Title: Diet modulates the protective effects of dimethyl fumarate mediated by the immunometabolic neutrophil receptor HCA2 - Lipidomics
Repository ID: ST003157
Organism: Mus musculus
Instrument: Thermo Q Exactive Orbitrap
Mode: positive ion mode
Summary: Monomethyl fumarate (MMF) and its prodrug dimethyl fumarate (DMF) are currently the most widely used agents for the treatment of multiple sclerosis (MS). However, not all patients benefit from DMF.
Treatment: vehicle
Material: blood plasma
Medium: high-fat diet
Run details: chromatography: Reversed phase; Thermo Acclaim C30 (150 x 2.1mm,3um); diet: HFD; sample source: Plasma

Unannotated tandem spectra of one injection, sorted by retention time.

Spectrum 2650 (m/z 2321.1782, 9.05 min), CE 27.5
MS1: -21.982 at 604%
184.074,100
198.089,14
502.330,14
506.629,8
575.511,16
597.486,61
621.484,11
721.482,34
780.553,44
781.565,19

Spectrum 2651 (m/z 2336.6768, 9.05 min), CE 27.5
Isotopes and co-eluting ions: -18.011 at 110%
184.074,100
597.493,14
647.516,8
721.487,13
754.324,8
780.558,10
1079.018,9
1260.255,8
1389.064,9
2205.666,9

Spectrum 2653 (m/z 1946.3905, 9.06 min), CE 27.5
184.074,100
185.077,4
198.089,4
758.583,4

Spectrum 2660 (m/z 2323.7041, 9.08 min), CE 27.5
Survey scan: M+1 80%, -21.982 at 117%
184.074,100
198.090,11
575.508,8
597.489,29
598.492,14
623.508,7
721.481,18
722.483,13
780.556,24
781.557,12

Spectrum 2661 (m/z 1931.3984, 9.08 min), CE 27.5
146.982,44
184.074,100
198.089,12
575.508,23
597.487,71
598.491,28
721.481,48
722.484,18
780.556,46
781.549,19

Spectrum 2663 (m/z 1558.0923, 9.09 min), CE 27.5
184.074,100
198.089,7
478.333,4
502.333,6
503.337,4
504.350,5
1423.744,4

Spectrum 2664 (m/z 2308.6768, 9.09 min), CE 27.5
184.074,100
198.090,14
502.334,10
575.507,16
597.489,34
598.492,9
621.493,9
721.485,20
780.558,25
2047.720,7

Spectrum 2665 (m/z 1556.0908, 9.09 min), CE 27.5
150.679,16
173.188,17
184.074,100
244.167,16
478.332,28
527.133,22
724.815,23
978.051,24
1015.418,27
1554.533,29

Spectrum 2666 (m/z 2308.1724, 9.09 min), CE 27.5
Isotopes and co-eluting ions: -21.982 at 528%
184.074,100
198.090,10
198.352,6
260.517,6
502.332,12
575.510,9
597.490,30
721.490,14
780.550,28
1064.225,7

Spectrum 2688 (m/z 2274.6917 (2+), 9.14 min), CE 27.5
758.572,100
759.574,24
1516.136,22
1517.144,13

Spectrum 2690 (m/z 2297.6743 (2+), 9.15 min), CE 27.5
575.505,12
597.488,61
598.491,25
721.481,57
722.484,27
780.554,100
781.557,50
782.562,9
1538.116,9
1539.118,7

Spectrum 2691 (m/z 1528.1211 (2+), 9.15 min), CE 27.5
502.331,62
575.505,26
597.487,80
598.493,28
721.480,66
722.484,30
758.572,44
759.573,25
780.551,100
781.555,49

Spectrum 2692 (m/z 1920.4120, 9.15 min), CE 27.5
146.982,17
184.074,100
198.089,8
575.505,7
597.487,22
598.490,14
721.480,12
722.484,8
780.554,15
781.557,12

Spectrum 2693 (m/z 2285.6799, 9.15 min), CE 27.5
184.074,100
198.089,7
575.507,9
597.489,25
598.492,6
721.479,22
722.485,7
758.579,8
780.552,30
781.556,8

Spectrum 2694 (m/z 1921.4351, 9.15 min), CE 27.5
146.982,5
184.074,100
198.090,5
502.332,4
597.487,7
598.491,4
758.574,5

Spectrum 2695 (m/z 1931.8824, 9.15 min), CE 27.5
146.982,66
184.074,34
575.505,24
597.487,100
598.491,50
623.503,29
721.480,52
722.482,32
780.554,56
781.557,33

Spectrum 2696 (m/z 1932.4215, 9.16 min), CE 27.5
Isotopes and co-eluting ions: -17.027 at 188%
146.982,78
184.074,94
575.507,29
597.487,100
598.490,65
623.504,31
721.481,48
722.485,39
780.553,58
781.558,46

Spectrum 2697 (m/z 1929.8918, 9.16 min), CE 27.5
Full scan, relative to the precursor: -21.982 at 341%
146.982,43
184.074,26
198.089,31
478.332,19
502.328,26
575.508,28
597.488,100
623.500,22
721.478,58
780.554,75

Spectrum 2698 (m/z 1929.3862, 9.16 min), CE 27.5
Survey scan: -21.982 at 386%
146.982,32
184.074,52
198.089,51
478.331,45
502.330,82
503.335,40
575.511,49
597.487,100
721.479,43
780.554,60

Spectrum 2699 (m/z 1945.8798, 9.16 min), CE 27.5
146.982,31
184.074,100
198.089,13
575.506,13
597.486,24
598.495,18
623.507,16
721.475,16
780.556,15
781.559,13

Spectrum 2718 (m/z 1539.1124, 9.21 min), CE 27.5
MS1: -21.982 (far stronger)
146.982,96
184.074,24
575.504,30
576.510,16
597.487,100
598.491,56
721.480,51
722.484,28
780.554,44
781.556,33

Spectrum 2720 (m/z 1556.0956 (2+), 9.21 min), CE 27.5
478.331,29
502.331,100
503.334,24
575.505,17
680.244,18
812.491,19
1164.815,16
1177.328,18
1177.825,54
1178.323,26

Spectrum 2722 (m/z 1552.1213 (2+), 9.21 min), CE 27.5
575.506,21
597.487,100
598.490,38
623.503,40
721.480,73
722.483,32
747.494,24
780.553,98
781.556,45
806.569,30

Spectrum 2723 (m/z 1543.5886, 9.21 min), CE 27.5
184.074,100
185.077,6

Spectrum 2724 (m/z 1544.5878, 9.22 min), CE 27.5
184.074,100
185.077,12

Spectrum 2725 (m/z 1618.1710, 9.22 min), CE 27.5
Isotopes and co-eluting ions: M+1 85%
184.074,100

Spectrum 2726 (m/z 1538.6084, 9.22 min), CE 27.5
146.982,69
184.074,5
198.090,8
575.505,27
597.487,100
598.491,12
721.479,49
722.483,7
780.554,40
781.554,7

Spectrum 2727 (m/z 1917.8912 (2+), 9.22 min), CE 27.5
575.505,17
576.514,6
597.487,79
598.491,18
721.480,71
722.483,19
780.554,100
781.556,38
1538.122,6
1539.130,6

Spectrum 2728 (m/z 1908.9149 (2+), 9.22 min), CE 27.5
597.489,10
721.477,10
758.572,100
759.579,34
780.559,17
781.566,10
784.588,22
1516.132,14
1517.138,12
1542.128,9

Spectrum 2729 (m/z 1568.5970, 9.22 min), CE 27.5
184.074,100
784.587,4

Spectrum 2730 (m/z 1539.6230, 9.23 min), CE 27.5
146.982,48
184.074,100
575.505,13
576.508,9
597.487,44
598.490,30
721.481,20
722.484,17
780.554,17
781.556,15

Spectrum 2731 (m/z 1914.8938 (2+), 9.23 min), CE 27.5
478.332,53
502.334,81
674.567,35
775.901,33
778.057,42
1156.331,100
1156.844,52
1447.331,44
1535.613,68
1600.147,36

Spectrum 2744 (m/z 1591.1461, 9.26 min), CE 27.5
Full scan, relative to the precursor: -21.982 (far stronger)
146.982,64
184.074,63
601.522,26
602.526,12
623.503,100
624.506,52
747.495,42
748.500,26
806.568,34
807.573,25

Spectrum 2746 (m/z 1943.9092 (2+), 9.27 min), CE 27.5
597.487,70
598.491,20
623.503,47
721.480,59
722.482,18
747.495,39
780.554,100
781.557,32
806.569,58
807.573,21

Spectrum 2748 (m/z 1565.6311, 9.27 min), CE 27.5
146.982,78
184.074,100
597.487,50
598.490,33
623.503,49
624.506,37
721.480,23
747.495,22
780.555,20
806.570,21

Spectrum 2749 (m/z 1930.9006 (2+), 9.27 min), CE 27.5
575.505,14
597.487,73
598.491,17
623.502,16
721.480,59
722.485,18
747.497,18
780.553,100
781.558,32
806.569,18

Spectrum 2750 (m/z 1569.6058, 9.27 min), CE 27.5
184.074,100
185.077,7

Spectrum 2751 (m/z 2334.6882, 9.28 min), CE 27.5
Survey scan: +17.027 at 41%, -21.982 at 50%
184.074,100
198.090,24
575.506,24
597.487,96
598.495,17
623.501,74
721.478,54
747.491,44
780.551,69
806.573,53

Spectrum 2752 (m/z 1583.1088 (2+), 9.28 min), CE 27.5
502.331,100
503.335,37
504.349,44
601.525,19
758.570,19
780.555,20
838.506,26
1190.827,59
1203.853,20
1583.127,33

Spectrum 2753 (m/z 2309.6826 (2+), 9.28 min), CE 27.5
575.505,11
597.488,44
598.488,16
623.503,9
721.479,50
722.485,9
747.497,8
780.554,100
781.556,24
806.578,16

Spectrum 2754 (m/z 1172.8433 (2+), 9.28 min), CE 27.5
575.504,21
597.487,100
598.491,35
623.503,55
721.481,61
722.482,24
747.498,34
780.554,81
781.557,29
806.572,37

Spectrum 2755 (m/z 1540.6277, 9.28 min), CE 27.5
146.982,8
184.074,100
597.488,6

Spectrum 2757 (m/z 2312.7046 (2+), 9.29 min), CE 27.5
597.483,56
598.492,26
623.504,29
721.483,58
722.487,29
747.495,22
758.575,31
780.555,100
781.549,59
806.572,35

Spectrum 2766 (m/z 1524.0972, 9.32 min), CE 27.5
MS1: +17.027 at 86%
184.074,100

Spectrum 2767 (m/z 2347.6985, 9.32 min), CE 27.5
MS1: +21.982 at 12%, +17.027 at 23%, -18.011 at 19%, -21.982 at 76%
184.074,61
198.090,26
575.507,19
597.486,74
601.526,26
623.503,100
721.480,52
747.493,71
780.555,69
806.569,74

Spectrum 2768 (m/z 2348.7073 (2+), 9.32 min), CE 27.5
597.487,35
623.503,59
624.507,18
721.480,31
747.496,56
748.501,14
780.554,60
781.559,18
806.569,100
807.572,29

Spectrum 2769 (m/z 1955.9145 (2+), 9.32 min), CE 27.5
597.487,52
623.503,76
624.506,24
721.480,43
747.495,61
748.498,20
780.554,67
781.555,26
806.569,100
807.574,33

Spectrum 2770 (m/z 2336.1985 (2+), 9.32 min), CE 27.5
597.486,59
598.491,21
623.503,64
624.504,23
721.479,53
747.497,58
780.554,100
781.558,40
806.570,95
807.574,39

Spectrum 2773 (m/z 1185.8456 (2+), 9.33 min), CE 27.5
597.487,50
601.519,26
623.502,100
624.505,29
721.480,34
747.496,60
748.500,19
780.551,38
806.569,72
807.573,22

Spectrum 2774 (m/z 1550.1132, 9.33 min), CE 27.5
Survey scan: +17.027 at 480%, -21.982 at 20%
184.074,100
784.588,4

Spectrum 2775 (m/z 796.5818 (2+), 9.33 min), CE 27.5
184.074,100

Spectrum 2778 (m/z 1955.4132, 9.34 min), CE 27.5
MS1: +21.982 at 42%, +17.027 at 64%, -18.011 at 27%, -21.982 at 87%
146.982,92
184.074,70
575.507,35
597.490,93
621.487,34
623.502,100
721.480,53
747.495,68
780.560,59
806.572,37

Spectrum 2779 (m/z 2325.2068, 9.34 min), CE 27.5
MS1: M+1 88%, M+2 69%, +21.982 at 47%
184.074,100
597.487,44
598.493,28
623.501,28
721.477,28
722.484,21
747.496,14
780.553,37
781.557,22
806.569,18

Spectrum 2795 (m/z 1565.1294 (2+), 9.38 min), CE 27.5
597.487,100
598.490,51
623.503,97
624.507,55
721.481,77
747.496,68
780.554,96
781.557,62
806.569,87
807.573,59

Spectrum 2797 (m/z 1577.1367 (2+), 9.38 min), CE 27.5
597.488,38
601.520,26
623.503,100
624.505,47
721.478,29
747.496,74
748.500,29
780.552,40
806.570,93
807.572,49

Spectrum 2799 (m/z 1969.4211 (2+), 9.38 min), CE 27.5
597.487,36
623.502,75
624.505,23
721.479,31
747.496,58
748.497,17
780.554,50
781.557,24
806.570,100
807.573,24

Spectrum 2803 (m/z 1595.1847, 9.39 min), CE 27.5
146.982,14
184.074,100
185.078,10
597.490,6
623.503,7
624.508,8

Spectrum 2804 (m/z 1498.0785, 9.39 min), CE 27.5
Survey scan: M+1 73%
125.001,4
184.074,100
636.481,4
1029.630,5

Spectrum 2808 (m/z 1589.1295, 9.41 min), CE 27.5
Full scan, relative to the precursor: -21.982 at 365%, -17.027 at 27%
146.982,100
184.073,41
597.488,52
621.491,30
622.492,26
623.501,64
624.510,35
647.500,38
721.480,24
747.497,29

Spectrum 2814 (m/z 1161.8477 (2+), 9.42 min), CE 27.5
174.156,28
184.074,100
199.237,32
293.909,35
597.485,58
615.829,56
806.575,52
1285.702,58
1535.485,65
1535.912,62
